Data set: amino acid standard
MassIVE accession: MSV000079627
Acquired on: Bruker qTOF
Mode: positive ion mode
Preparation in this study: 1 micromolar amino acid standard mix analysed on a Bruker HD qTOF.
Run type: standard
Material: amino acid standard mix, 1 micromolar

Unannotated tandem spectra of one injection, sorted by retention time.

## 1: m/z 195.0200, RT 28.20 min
167.0257/100,177.1672/79,149.0146/50,195.0201/45,121.1035/28,163.0430/24,
163.0777/21,181.0124/21,161.0991/16,177.0107/15,131.0039/15,167.9762/14,
137.1348/11,162.9617/10

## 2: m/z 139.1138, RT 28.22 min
121.0418/100,139.1142/62,121.1033/12,122.0451/5

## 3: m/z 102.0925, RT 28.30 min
102.0935/100,102.1297/46,101.0809/17,102.0648/2

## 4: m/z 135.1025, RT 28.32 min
109.0127/100,107.0506/58,116.0712/33,107.0856/22,133.0314/19,117.0730/16,
121.0900/13,108.0832/12,106.0735/11,116.9874/11,103.0414/10,118.0670/9,
119.0854/9,102.0946/8

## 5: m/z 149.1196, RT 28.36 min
131.0519/100,132.1047/83,105.0355/40,116.0712/37,103.0558/30,121.1023/24,
115.0399/20,121.0669/20,134.9975/19,131.0899/17,116.9877/16,114.0939/15,
132.0817/15,107.0747/14

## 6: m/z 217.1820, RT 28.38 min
111.1187/100,202.9926/20,129.1293/20,129.0710/20,173.0841/17,183.1053/17,
184.9824/15,155.0725/14,151.0772/12,169.0888/11,125.0986/10,111.0462/9,
125.0620/8,147.0809/6

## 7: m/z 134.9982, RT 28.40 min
109.0123/100,107.0510/78,107.0868/34,117.0749/26,134.9998/25,116.0716/25,
133.0293/20,103.0400/17,116.9871/17,108.0836/14,102.0923/12,121.0912/10,
106.0724/10,115.0569/9

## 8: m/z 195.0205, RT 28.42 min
177.1670/100,167.0258/67,121.1034/38,149.0150/33,195.0203/30,163.0431/16,
163.0781/15,181.0112/14,137.1351/14,107.0876/13,167.9758/12,161.0988/12,
177.0114/12,131.0044/10

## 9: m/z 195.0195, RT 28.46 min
167.0257/100,177.1669/89,149.0147/50,195.0201/47,121.1033/31,163.0426/20,
181.0131/19,177.0103/18,163.0778/17,167.9762/17,131.0040/17,137.1352/11,
161.0991/11,107.0875/11

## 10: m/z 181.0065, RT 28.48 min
153.0097/100,134.9992/74,149.0260/68,105.0355/62,116.9880/53,123.0465/50,
163.0784/40,163.0422/40,167.0250/30,166.9886/26,138.9933/26,136.0783/25,
139.0203/25,167.0560/21

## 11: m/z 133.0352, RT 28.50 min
116.0727/100,114.0936/48,105.0718/38,115.0776/30,115.0556/14,117.0758/7,
116.1080/4,103.0556/4,114.0581/4,102.0939/4,106.0759/3,131.0867/3,
119.0244/2

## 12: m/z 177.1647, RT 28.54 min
163.0479/100,149.0250/87,129.0567/71,177.1669/59,121.1035/56,167.0269/40,
107.0877/21,161.0844/20,115.0772/19,143.0733/18,162.9613/17,159.0835/16,
164.0492/15,131.0875/15
